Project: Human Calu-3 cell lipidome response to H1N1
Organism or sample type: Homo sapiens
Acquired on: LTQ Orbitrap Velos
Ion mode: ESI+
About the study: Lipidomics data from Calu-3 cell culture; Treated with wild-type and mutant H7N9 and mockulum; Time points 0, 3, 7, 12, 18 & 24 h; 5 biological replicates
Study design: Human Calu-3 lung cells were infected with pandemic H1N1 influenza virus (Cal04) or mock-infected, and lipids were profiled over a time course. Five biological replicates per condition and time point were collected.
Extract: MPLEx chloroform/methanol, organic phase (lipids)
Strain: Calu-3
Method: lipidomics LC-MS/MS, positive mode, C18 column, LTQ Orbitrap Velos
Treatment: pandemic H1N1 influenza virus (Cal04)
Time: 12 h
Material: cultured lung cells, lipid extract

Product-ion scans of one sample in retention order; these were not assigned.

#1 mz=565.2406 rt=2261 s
[159.0782, 13]
[193.0385, 8]
[215.1398, 36]
[223.0485, 72]
[241.0588, 9]
[271.2018, 44]
[279.1106, 67]
[297.1206, 9]
[335.1724, 23]
[377.0867, 12]
[397.0544, 11]
[453.1163, 57]
[509.1777, 100]
[565.2394, 38]

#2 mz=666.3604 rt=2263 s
[520.4981, 2]
[565.5182, 2]
[590.7830, 2]
[621.3627, 100]
[622.4554, 3]

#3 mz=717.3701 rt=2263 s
[97.0746, 7]
[101.0584, 5]
[115.0736, 8]
[133.0838, 3]
[163.1095, 14]
[171.1348, 5]
[177.0886, 7]
[179.1044, 5]
[184.0705, 87]
[185.0738, 5]
[217.1553, 26]
[219.1710, 100]
[220.0941, 3]
[482.1854, 6]

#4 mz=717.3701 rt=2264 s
[184.0740, 85]
[217.0826, 40]
[267.8483, 18]
[298.3466, 19]
[393.0246, 41]
[481.4308, 39]
[503.4512, 39]
[522.7520, 28]
[548.1758, 21]
[560.1559, 21]
[644.3331, 58]
[660.3679, 38]
[699.4248, 100]
[708.1125, 25]

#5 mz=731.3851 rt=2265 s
[111.0538, 3]
[111.0903, 3]
[111.9203, 2]
[124.9984, 3]
[184.0705, 100]
[185.0743, 5]
[339.2853, 3]
[340.2873, 2]
[464.0963, 4]
[512.2643, 2]
[643.2820, 61]
[646.2951, 2]

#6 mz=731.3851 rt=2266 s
[511.3919, 89]
[512.4829, 45]
[553.4738, 39]
[570.5675, 53]
[575.2181, 30]
[594.6463, 65]
[646.3099, 38]
[667.6066, 64]
[674.4142, 45]
[675.5244, 46]
[704.1108, 100]
[714.0197, 54]
[721.7026, 64]
[723.2880, 78]

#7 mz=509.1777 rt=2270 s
[143.0837, 2]
[175.0132, 3]
[223.0489, 100]
[241.0593, 14]
[279.1109, 31]
[297.1213, 13]
[397.0551, 18]
[453.1169, 69]
[509.1781, 73]

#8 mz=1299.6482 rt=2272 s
[627.6871, 39]
[661.2011, 35]
[678.4071, 72]
[718.6335, 25]
[792.8983, 13]
[873.5387, 55]
[905.2018, 23]
[956.7289, 22]
[959.2878, 29]
[1051.6757, 31]
[1214.4779, 100]
[1241.1777, 32]
[1249.3887, 19]
[1257.2999, 71]

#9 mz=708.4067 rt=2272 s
[114.0858, 3]
[180.8228, 3]
[184.0707, 100]
[185.0740, 14]
[245.8758, 3]
[271.2007, 3]
[369.1043, 3]
[456.1136, 3]
[498.5113, 3]
[509.1783, 6]
[566.2333, 5]
[621.3024, 23]
[621.9069, 3]
[651.4653, 3]

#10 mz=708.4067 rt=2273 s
[183.8620, 100]
[297.2545, 62]
[314.2894, 68]
[371.2718, 35]
[373.2654, 32]
[382.1833, 31]
[452.4153, 58]
[499.5327, 37]
[520.0687, 92]
[520.9099, 28]
[579.5336, 44]
[621.1916, 97]
[689.5516, 68]
[690.8937, 28]

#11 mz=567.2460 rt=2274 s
[215.1416, 7]
[216.1437, 8]
[223.0487, 15]
[224.0518, 14]
[273.2080, 7]
[280.1143, 8]
[377.0874, 8]
[378.0893, 19]
[379.0912, 22]
[454.1196, 9]
[455.1228, 13]
[510.1751, 9]
[511.1826, 31]
[567.2458, 100]

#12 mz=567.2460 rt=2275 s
[271.2971, 3]
[272.2503, 5]
[273.2462, 4]
[281.2297, 3]
[335.1646, 3]
[336.3604, 6]
[337.2490, 6]
[377.1942, 4]
[378.1921, 8]
[379.1738, 5]
[454.2085, 5]
[455.1502, 3]
[510.1564, 26]
[511.2186, 100]

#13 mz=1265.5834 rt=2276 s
[643.3116, 67]
[644.3257, 100]
[645.3347, 55]

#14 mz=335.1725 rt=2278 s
[159.0782, 2]
[193.0384, 1]
[205.0383, 1]
[215.1398, 3]
[223.0487, 11]
[243.1711, 7]
[265.1317, 2]
[271.2020, 6]
[277.1315, 2]
[279.1107, 12]
[281.1265, 2]
[283.1419, 7]
[295.1418, 5]
[335.1727, 100]

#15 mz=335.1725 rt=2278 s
[159.1158, 4]
[193.0410, 6]
[205.0715, 6]
[213.1670, 10]
[215.1286, 8]
[222.9594, 39]
[231.1726, 4]
[243.1311, 50]
[271.2347, 61]
[277.1942, 17]
[279.1016, 100]
[281.0783, 10]
[283.3069, 4]
[305.0601, 8]

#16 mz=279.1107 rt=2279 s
[167.0775, 5]
[197.1180, 14]
[199.1669, 5]
[205.1772, 12]
[215.1987, 4]
[223.0064, 100]
[223.8738, 5]
[225.0379, 3]
[227.0901, 2]
[261.2495, 11]

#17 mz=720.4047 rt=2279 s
[184.0252, 61]
[281.1611, 23]
[367.2533, 22]
[419.7905, 11]
[510.9330, 12]
[539.6158, 21]
[566.1680, 12]
[621.3098, 100]
[629.6036, 18]
[677.6420, 16]
[682.3882, 13]
[702.0298, 20]
[708.7852, 40]
[711.9431, 24]

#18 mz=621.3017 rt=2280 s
[159.0782, 4]
[213.1608, 4]
[215.1398, 10]
[223.0485, 15]
[243.1709, 4]
[271.2017, 20]
[279.1106, 20]
[335.1725, 12]
[377.0868, 4]
[433.1480, 28]
[453.1170, 16]
[509.1776, 37]
[565.2388, 4]
[621.3011, 100]

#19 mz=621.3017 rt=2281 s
[215.0996, 4]
[241.1766, 7]
[243.1517, 2]
[271.1939, 13]
[279.1127, 5]
[335.1789, 19]
[433.1805, 10]
[453.1406, 4]
[509.2055, 41]
[565.2663, 100]
[565.9006, 3]

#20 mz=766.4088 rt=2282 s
[128.1052, 100]
[133.0843, 3]
[146.1155, 50]
[184.0705, 55]
[453.0969, 3]
[509.1642, 5]
[510.1635, 2]
[621.2950, 2]
[668.4655, 3]

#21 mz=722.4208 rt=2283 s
[100.1108, 73]
[101.1141, 21]
[102.0653, 4]
[102.0901, 52]
[102.1264, 47]
[184.0706, 100]
[185.0745, 14]
[186.0746, 3]
[509.1609, 4]
[510.1639, 3]
[621.3000, 4]
[623.3067, 2]

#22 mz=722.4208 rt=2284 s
[184.1172, 72]
[294.9807, 71]
[454.1491, 22]
[491.3747, 35]
[539.6307, 29]
[581.5736, 31]
[664.1090, 96]
[664.9751, 27]
[697.3485, 21]
[700.4431, 100]

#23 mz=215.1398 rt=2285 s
[116.9676, 3]
[119.0841, 11]
[153.1044, 11]
[159.0577, 100]
[173.1315, 14]
[180.1243, 12]
[185.0247, 9]
[196.9745, 18]
[197.9615, 8]

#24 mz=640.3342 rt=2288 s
[171.1266, 7]
[191.9388, 2]
[434.3174, 14]
[576.3184, 5]
[584.2455, 18]
[622.4623, 23]
[623.3395, 100]

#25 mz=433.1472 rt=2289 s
[98.9830, 2]
[147.1148, 10]
[151.0135, 1]
[161.1304, 1]
[163.0133, 2]
[189.1610, 2]
[215.1399, 3]
[223.0486, 4]
[226.9837, 1]
[244.9940, 21]
[279.1106, 3]
[321.0244, 9]
[377.0865, 14]
[433.1480, 100]

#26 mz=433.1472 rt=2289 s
[189.1344, 4]
[215.1180, 8]
[223.1447, 5]
[244.9647, 11]
[279.1036, 34]
[321.0185, 30]
[335.2139, 2]
[377.0807, 100]
[378.0396, 6]

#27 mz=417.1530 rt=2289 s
[117.0085, 3]
[147.0185, 5]
[147.1147, 11]
[161.1303, 1]
[165.0287, 4]
[189.1610, 2]
[210.9886, 2]
[215.1397, 3]
[223.0484, 3]
[228.9991, 17]
[279.1103, 4]
[305.0294, 5]
[361.0915, 11]
[417.1530, 100]

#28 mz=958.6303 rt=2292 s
[351.2220, 33]
[648.3177, 88]
[675.1237, 74]
[855.6440, 100]
[878.2766, 89]
[893.5887, 67]
[899.6818, 59]
[902.4006, 55]
[914.3193, 36]
[915.8745, 78]
[917.2443, 46]
[922.4824, 43]
[929.2968, 55]
[939.6150, 72]

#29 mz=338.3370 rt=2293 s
[85.0983, 3]
[121.0103, 6]
[137.0932, 10]
[139.1404, 16]
[181.0963, 6]
[209.2132, 4]
[212.1018, 8]
[226.1057, 5]
[247.2782, 6]
[254.2826, 8]
[261.2742, 4]
[268.2805, 12]
[303.3775, 52]
[321.3901, 100]

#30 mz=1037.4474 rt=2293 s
[257.8328, 11]
[415.1700, 61]
[509.3587, 20]
[643.4266, 19]
[652.7858, 25]
[685.3021, 47]
[696.3413, 18]
[809.1804, 18]
[889.9346, 12]
[947.2633, 12]
[1012.5503, 14]
[1019.7856, 100]
[1021.0638, 30]
[1023.6016, 29]

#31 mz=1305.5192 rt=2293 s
[669.1900, 4]
[683.2211, 16]
[684.2252, 26]
[685.2210, 100]
[1305.5186, 3]

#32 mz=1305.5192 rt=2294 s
[669.3380, 3]
[683.3563, 20]
[684.3561, 34]
[685.2605, 100]
[685.9617, 5]

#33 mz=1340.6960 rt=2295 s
[596.3406, 6]
[644.5460, 9]
[662.6935, 7]
[718.3378, 8]
[719.2875, 100]
[720.4310, 90]
[722.0679, 5]
[986.6401, 5]
[1135.5834, 9]
[1255.4835, 8]
[1296.9075, 5]
[1298.3751, 9]
[1304.2542, 19]
[1321.3348, 8]

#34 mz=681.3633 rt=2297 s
[183.9700, 3]
[332.2898, 3]
[355.8522, 2]
[535.4514, 2]
[554.9423, 3]
[587.7057, 3]
[602.6991, 4]
[620.4698, 2]
[621.3972, 100]
[622.4283, 30]
[625.3652, 5]
[653.4058, 4]
[660.2358, 8]
[663.4491, 4]

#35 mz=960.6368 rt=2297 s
[243.1963, 9]
[279.7954, 7]
[566.2164, 13]
[607.3552, 20]
[621.1049, 18]
[622.2556, 70]
[623.4615, 100]
[644.3209, 21]
[677.2313, 19]
[722.1381, 6]
[773.8638, 21]
[901.2762, 11]
[903.3864, 9]
[924.3854, 12]

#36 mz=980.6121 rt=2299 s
[576.3428, 27]
[612.3418, 83]
[641.4919, 28]
[683.2247, 30]
[696.3075, 44]
[774.8221, 40]
[826.4814, 35]
[893.7017, 58]
[917.2827, 100]
[918.3387, 73]
[919.9735, 92]
[924.7377, 65]
[935.6808, 80]
[962.4285, 85]

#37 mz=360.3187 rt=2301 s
[146.9658, 10]
[164.9722, 3]
[211.0294, 6]
[225.1632, 6]
[229.0076, 2]
[274.9205, 4]
[279.1588, 12]
[297.0988, 3]
[305.0635, 100]
[342.1687, 5]
[343.2777, 6]

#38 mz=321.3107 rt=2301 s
[95.0844, 20]
[97.1000, 24]
[109.0998, 18]
[111.0791, 5]
[111.1154, 14]
[121.0996, 8]
[123.1152, 11]
[135.1150, 11]
[137.1307, 6]
[147.0186, 6]
[149.1304, 8]
[223.0487, 12]
[303.3006, 24]
[321.3107, 100]

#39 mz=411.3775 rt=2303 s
[105.0420, 86]
[109.0976, 93]
[140.9731, 65]
[218.0782, 66]
[267.2994, 45]
[271.1676, 100]
[355.1883, 36]
[369.1819, 40]
[393.4339, 52]
[408.7799, 31]

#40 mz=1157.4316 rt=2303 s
[317.0505, 5]
[417.1080, 2]
[481.0712, 7]
[629.1589, 3]
[668.1927, 4]
[669.1897, 16]
[683.2212, 6]
[684.2244, 19]
[685.2206, 100]

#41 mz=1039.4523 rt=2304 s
[395.1410, 29]
[609.1618, 27]
[659.3708, 20]
[755.0118, 50]
[787.2688, 22]
[797.3538, 100]
[825.3879, 30]
[851.7010, 50]
[902.8574, 61]
[920.6519, 30]
[951.3210, 89]
[954.7089, 89]
[982.6469, 22]
[1030.0931, 76]

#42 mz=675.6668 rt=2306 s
[186.1037, 47]
[337.9356, 58]
[413.2307, 16]
[419.2744, 31]
[505.5182, 43]
[549.3020, 38]
[571.9402, 84]
[589.4168, 45]
[591.1556, 24]
[617.4187, 32]
[619.2913, 11]
[620.3885, 44]
[643.4330, 25]
[658.1861, 100]

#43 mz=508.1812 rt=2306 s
[237.0284, 30]
[311.1092, 3]
[453.0867, 14]
[459.1122, 100]
[490.2231, 4]

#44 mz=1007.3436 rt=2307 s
[299.0215, 3]
[315.0523, 19]
[333.0626, 11]
[463.0430, 30]
[479.0735, 100]
[481.0526, 4]
[497.0841, 11]
[643.0949, 2]
[895.2203, 19]

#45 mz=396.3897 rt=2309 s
[141.0680, 5]
[143.0831, 5]
[147.0185, 4]
[159.0780, 12]
[175.0130, 6]
[183.0178, 2]
[195.0539, 3]
[205.0376, 6]
[211.0481, 3]
[223.0484, 100]
[239.0429, 3]
[241.0587, 35]

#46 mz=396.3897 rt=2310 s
[159.1196, 3]
[172.1509, 2]
[223.1004, 100]
[239.0870, 5]
[241.0589, 11]
[243.2600, 2]
[295.9503, 3]
[303.3320, 7]
[311.3591, 5]
[317.0300, 3]
[334.2835, 4]
[338.2540, 6]
[373.2006, 7]
[379.2340, 4]

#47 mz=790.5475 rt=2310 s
[156.9796, 3]
[184.0705, 100]
[185.0740, 11]
[269.0514, 4]
[370.1711, 4]
[410.4642, 3]
[416.1330, 4]
[434.2784, 3]
[453.0959, 5]
[510.1649, 3]
[572.3010, 6]
[590.5363, 4]
[605.5447, 5]
[621.2943, 4]

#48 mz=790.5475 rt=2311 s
[184.0151, 26]
[370.2421, 41]
[395.3442, 16]
[505.3598, 12]
[572.3844, 45]
[605.6799, 100]
[649.8940, 17]
[730.0403, 12]
[730.7417, 20]
[731.6233, 76]
[732.3832, 19]
[747.6750, 15]
[772.3513, 15]
[773.7330, 37]

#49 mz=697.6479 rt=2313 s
[384.2599, 6]
[409.2172, 7]
[577.6749, 11]
[599.5473, 100]
[612.6100, 6]
[622.3546, 27]
[637.3184, 9]
[638.4028, 8]
[639.1813, 14]
[640.2794, 9]
[641.2264, 27]
[655.3600, 18]
[679.3455, 14]
[680.4804, 25]

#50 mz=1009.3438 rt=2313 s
[315.0526, 4]
[316.0569, 3]
[317.0509, 19]
[335.0613, 12]
[463.0417, 4]
[464.0465, 4]
[465.0413, 34]
[479.0739, 12]
[480.0777, 15]
[481.0724, 100]
[483.0512, 5]
[499.0824, 11]
[897.2197, 20]

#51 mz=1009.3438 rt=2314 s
[896.2996, 3]
[897.2906, 20]
[952.4448, 18]
[953.3536, 100]
[954.3744, 2]

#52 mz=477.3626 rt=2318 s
[352.9405, 10]
[405.3711, 12]
[416.4438, 11]
[417.2585, 23]
[418.2880, 17]
[418.9839, 17]
[421.2496, 23]
[434.1000, 9]
[436.7326, 12]
[440.3729, 12]
[459.5215, 100]
[460.4490, 33]
[461.1684, 12]
[469.1664, 16]

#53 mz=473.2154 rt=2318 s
[117.0084, 8]
[147.0185, 14]
[165.0289, 12]
[228.9997, 7]
[271.2419, 6]
[272.2471, 5]
[273.2478, 4]
[305.0312, 5]
[329.2400, 6]
[361.0915, 17]
[361.1835, 19]
[417.1534, 59]
[417.2136, 28]
[473.2147, 100]

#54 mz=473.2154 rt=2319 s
[272.2673, 5]
[361.2234, 3]
[413.3835, 5]
[417.2209, 100]
[430.2411, 2]
[441.3773, 4]
[455.3598, 6]
[456.2391, 3]

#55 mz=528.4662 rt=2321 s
[283.1850, 15]
[383.3312, 16]
[384.0943, 14]
[442.9834, 36]
[468.4046, 17]
[470.4216, 49]
[484.8721, 15]
[492.3067, 18]
[493.3733, 23]
[509.8063, 19]
[510.5753, 70]
[511.3319, 100]
[519.2625, 22]
[520.4072, 27]

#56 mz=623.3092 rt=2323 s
[147.1150, 2]
[215.1399, 2]
[271.2011, 3]
[272.2054, 3]
[273.2083, 3]
[280.1136, 2]
[378.0896, 2]
[433.1481, 3]
[434.1508, 12]
[435.1534, 11]
[455.1229, 2]
[510.1828, 2]
[511.1838, 4]
[623.3081, 100]

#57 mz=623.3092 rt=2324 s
[272.2002, 6]
[273.1048, 4]
[279.1031, 4]
[335.1672, 5]
[336.1061, 9]
[337.2597, 5]
[433.2585, 5]
[434.2415, 14]
[435.1974, 16]
[455.1843, 6]
[510.3295, 16]
[511.2061, 28]
[566.2586, 18]
[567.2437, 100]

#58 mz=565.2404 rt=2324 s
[159.0781, 16]
[213.1602, 10]
[215.1397, 39]
[223.0483, 76]
[271.2016, 48]
[279.1102, 68]
[297.1211, 9]
[335.1720, 28]
[377.0853, 14]
[397.0551, 13]
[424.3805, 11]
[453.1161, 56]
[509.1777, 100]
[565.2395, 43]

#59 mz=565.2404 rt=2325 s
[215.1452, 3]
[241.1384, 4]
[271.2134, 8]
[279.1240, 6]
[335.1388, 16]
[371.1138, 3]
[424.4404, 5]
[453.0952, 5]
[509.2150, 100]
[546.3984, 11]
[547.4123, 32]
[548.3120, 5]

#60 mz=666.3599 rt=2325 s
[184.0704, 3]
[215.1400, 3]
[223.0485, 4]
[271.2015, 7]
[279.1103, 8]
[335.1723, 10]
[433.1483, 5]
[453.1158, 8]
[509.1773, 38]
[565.2381, 13]
[621.3007, 100]

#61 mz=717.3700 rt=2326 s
[161.0941, 5]
[163.1093, 15]
[177.0884, 6]
[179.1042, 7]
[184.0707, 53]
[185.0736, 3]
[217.1557, 28]
[219.1712, 100]
[263.0981, 3]
[285.2391, 6]
[313.2697, 5]
[405.1970, 4]
[433.2255, 3]
[482.1841, 6]

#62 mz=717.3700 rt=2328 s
[184.0270, 44]
[217.1213, 73]
[219.0932, 42]
[405.2208, 34]
[433.3114, 56]
[481.4341, 20]
[482.3424, 60]
[522.3688, 34]
[576.6365, 19]
[644.4418, 37]
[658.6547, 15]
[685.7365, 16]
[699.8398, 100]
[700.5601, 27]

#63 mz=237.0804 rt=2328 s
[116.9665, 100]
[134.9768, 11]
[152.9870, 3]
[195.0333, 69]
[223.0605, 3]

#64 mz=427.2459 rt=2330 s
[111.0428, 3]
[128.9517, 13]
[164.9561, 3]
[178.9456, 29]
[195.0510, 4]
[246.9807, 42]
[261.0140, 44]
[269.1699, 100]
[287.2031, 24]
[329.1269, 49]
[345.1195, 3]
[409.2427, 10]
[410.2452, 4]
[411.2752, 2]

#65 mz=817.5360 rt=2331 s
[120.9642, 6]
[163.1094, 26]
[184.0704, 50]
[207.1793, 4]
[219.1710, 100]
[337.2703, 6]
[383.2517, 4]
[457.2266, 8]
[481.2261, 5]
[522.3484, 4]
[612.5391, 4]
[616.4119, 3]
[643.9221, 3]
[667.3762, 4]

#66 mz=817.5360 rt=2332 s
[184.1090, 6]
[219.2429, 12]
[457.2805, 46]
[459.2256, 14]
[463.4054, 9]
[479.2312, 18]
[481.2726, 26]
[576.3118, 100]
[631.2900, 13]
[632.3973, 93]
[687.7505, 6]
[688.6305, 17]
[758.4766, 15]
[799.5627, 26]

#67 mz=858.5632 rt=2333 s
[184.0803, 61]
[283.1516, 9]
[535.2423, 10]
[617.5479, 9]
[673.6122, 65]
[733.4725, 11]
[771.6028, 100]
[773.8218, 13]
[783.3070, 11]
[801.6572, 12]
[805.7706, 10]
[814.8489, 14]
[840.7061, 42]
[841.5963, 57]

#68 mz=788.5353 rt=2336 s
[184.0332, 72]
[185.0676, 10]
[401.2764, 8]
[453.0113, 7]
[505.3592, 7]
[513.4611, 13]
[603.6017, 100]
[647.6800, 11]
[648.9050, 8]
[678.3995, 7]
[716.4788, 7]
[745.8071, 7]
[770.7838, 8]
[773.8051, 8]

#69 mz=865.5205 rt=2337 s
[146.9793, 5]
[181.1717, 5]
[183.1356, 5]
[184.0703, 10]
[207.9944, 11]
[219.1709, 100]
[269.1146, 5]
[282.1036, 6]
[320.2090, 4]
[336.0647, 10]
[366.1639, 11]
[465.3445, 5]
[597.4778, 6]
[759.8479, 5]

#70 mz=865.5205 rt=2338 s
[219.0313, 25]
[584.3660, 34]
[606.5278, 18]
[690.4551, 29]
[718.5994, 34]
[746.4427, 70]
[778.6819, 47]
[780.6296, 90]
[781.8676, 25]
[802.5250, 100]
[806.5223, 20]
[847.5653, 37]
[848.4741, 24]
[857.2090, 29]

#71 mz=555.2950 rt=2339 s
[387.1089, 14]
[443.1706, 100]
[499.2322, 48]
[555.2961, 2]

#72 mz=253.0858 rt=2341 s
[95.0843, 9]
[108.9252, 52]
[109.0992, 6]
[116.9664, 42]
[123.1153, 6]
[126.9357, 12]
[132.9616, 16]
[150.9536, 17]
[168.9817, 100]
[192.9998, 18]
[195.0329, 37]
[211.0284, 18]
[229.9202, 47]
[239.9158, 10]

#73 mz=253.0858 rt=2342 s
[59.0638, 36]
[111.1084, 6]
[149.1978, 5]
[165.1584, 4]
[174.9686, 6]
[176.8986, 5]
[189.2257, 5]
[192.9697, 40]
[195.0335, 100]
[197.1373, 16]
[207.1904, 7]
[210.9223, 97]
[217.1327, 25]
[235.1042, 100]

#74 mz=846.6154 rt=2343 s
[265.1901, 6]
[562.1815, 5]
[564.3378, 22]
[639.7152, 5]
[661.6631, 100]
[726.7505, 10]
[727.6628, 8]
[759.5795, 13]
[787.5660, 14]
[788.4308, 7]
[790.4565, 5]
[810.6678, 5]
[818.4167, 7]
[828.6034, 23]

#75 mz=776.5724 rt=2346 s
[183.9810, 52]
[492.5466, 7]
[501.3667, 12]
[546.3707, 5]
[564.5414, 6]
[591.6022, 76]
[662.7094, 6]
[704.8833, 7]
[727.9058, 8]
[732.4583, 7]
[740.5552, 14]
[758.6560, 100]
[759.4707, 15]
[776.5703, 64]

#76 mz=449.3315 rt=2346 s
[109.0745, 29]
[111.9204, 31]
[125.0561, 18]
[206.9718, 18]
[221.2751, 18]
[260.9888, 54]
[288.1526, 18]
[298.8900, 20]
[303.0598, 22]
[320.8498, 30]
[337.0190, 26]
[358.8947, 31]
[393.0791, 67]
[409.7812, 100]

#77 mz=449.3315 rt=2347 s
[108.9078, 6]
[294.1992, 8]
[388.2661, 11]
[389.1933, 13]
[390.7302, 6]
[393.1084, 100]
[405.0759, 7]
[407.3541, 6]
[413.2385, 12]
[414.3170, 6]
[417.4315, 8]
[431.2005, 52]
[432.2080, 19]
[440.2690, 11]

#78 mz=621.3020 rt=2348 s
[159.0780, 4]
[213.1605, 4]
[215.1398, 12]
[223.0484, 14]
[243.1707, 3]
[271.2016, 20]
[279.1105, 21]
[335.1725, 13]
[377.0865, 4]
[433.1481, 26]
[453.1169, 17]
[509.1776, 37]
[565.2395, 4]
[621.3011, 100]

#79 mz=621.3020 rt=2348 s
[215.0919, 3]
[241.1203, 7]
[271.1379, 13]
[279.0579, 5]
[335.1277, 16]
[433.1895, 10]
[453.0871, 4]
[509.1969, 36]
[565.2444, 100]

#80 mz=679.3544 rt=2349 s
[184.0014, 18]
[526.0317, 6]
[564.4929, 7]
[581.1042, 10]
[594.0137, 6]
[605.4595, 7]
[619.2702, 8]
[621.4313, 12]
[636.2980, 7]
[643.5686, 7]
[652.1847, 6]
[660.7505, 19]
[661.4880, 100]
[662.5064, 41]

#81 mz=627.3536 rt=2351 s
[91.0530, 20]
[105.0682, 4]
[116.0803, 4]
[117.0683, 100]
[121.1426, 5]
[164.9162, 4]
[233.0296, 4]
[287.2324, 4]
[304.9410, 9]
[339.2252, 4]
[348.8700, 9]
[366.8802, 14]
[450.9717, 17]
[505.6177, 4]

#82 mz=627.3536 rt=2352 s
[221.1251, 13]
[309.2089, 12]
[325.1654, 24]
[341.2781, 83]
[343.3863, 21]
[429.3502, 44]
[455.3597, 10]
[505.2531, 100]
[538.1395, 9]
[542.0699, 11]
[583.2512, 9]
[609.4076, 14]
[610.3044, 17]
[618.5462, 11]

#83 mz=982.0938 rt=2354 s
[474.0475, 5]
[501.1244, 5]
[502.1172, 8]
[601.1128, 6]
[602.1349, 12]
[820.4042, 3]
[862.8032, 6]
[895.6162, 5]
[922.7594, 4]
[946.4968, 3]
[951.8644, 3]
[964.7152, 13]
[965.4813, 16]
[966.1022, 100]

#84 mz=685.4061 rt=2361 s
[149.0428, 14]
[184.0706, 100]
[185.0744, 12]
[221.0813, 14]
[222.0821, 7]
[285.0049, 8]
[341.0137, 16]
[342.0130, 19]
[355.0656, 12]
[356.0648, 16]
[359.0239, 27]
[360.0244, 28]
[430.0842, 12]
[669.1906, 10]

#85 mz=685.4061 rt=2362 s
[183.9594, 23]
[341.0561, 9]
[342.0662, 11]
[355.2487, 23]
[356.1002, 17]
[429.2114, 52]
[430.0432, 100]
[446.2119, 11]
[565.3641, 14]
[587.6377, 7]
[625.0671, 9]
[639.2141, 9]
[666.8633, 8]
[667.6044, 21]

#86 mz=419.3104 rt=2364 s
[71.0839, 5]
[85.0793, 10]
[113.0470, 3]
[127.0325, 52]
[141.1318, 3]
[148.9410, 4]
[261.0629, 8]
[275.0598, 100]
[289.1173, 6]
[293.1471, 33]

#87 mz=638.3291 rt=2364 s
[106.8618, 8]
[171.0105, 7]
[229.2749, 7]
[311.2890, 10]
[336.7374, 7]
[387.1621, 7]
[395.0840, 7]
[526.1772, 13]
[527.1785, 27]
[582.2356, 25]
[583.2399, 100]

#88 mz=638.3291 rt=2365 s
[311.1974, 6]
[349.7510, 4]
[369.2582, 5]
[387.1819, 4]
[433.2932, 6]
[470.3429, 4]
[517.3301, 4]
[565.1222, 6]
[579.2671, 9]
[582.2982, 28]
[583.2605, 100]
[612.4277, 4]
[621.4434, 20]
[622.3080, 28]

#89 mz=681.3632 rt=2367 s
[496.6720, 36]
[575.8971, 21]
[583.4991, 40]
[596.1634, 19]
[621.2700, 41]
[622.1677, 16]
[623.0652, 20]
[623.6756, 39]
[625.4512, 22]
[637.7487, 27]
[645.2094, 17]
[649.6554, 19]
[663.4011, 100]
[673.0787, 33]

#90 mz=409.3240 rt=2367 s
[95.0845, 11]
[105.0437, 5]
[109.1001, 19]
[111.1248, 6]
[121.0994, 6]
[123.1153, 9]
[209.1210, 5]
[229.0813, 5]
[235.0749, 5]
[271.1960, 4]
[292.2638, 5]
[362.1205, 5]
[409.3235, 100]

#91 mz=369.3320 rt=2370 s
[97.1336, 6]
[109.1434, 8]
[111.1350, 6]
[123.1372, 7]
[125.0650, 3]
[137.1401, 5]
[295.2443, 18]
[308.9976, 7]
[313.3113, 51]
[327.0636, 19]
[328.1508, 4]
[351.1762, 25]
[352.1712, 6]
[369.3277, 100]
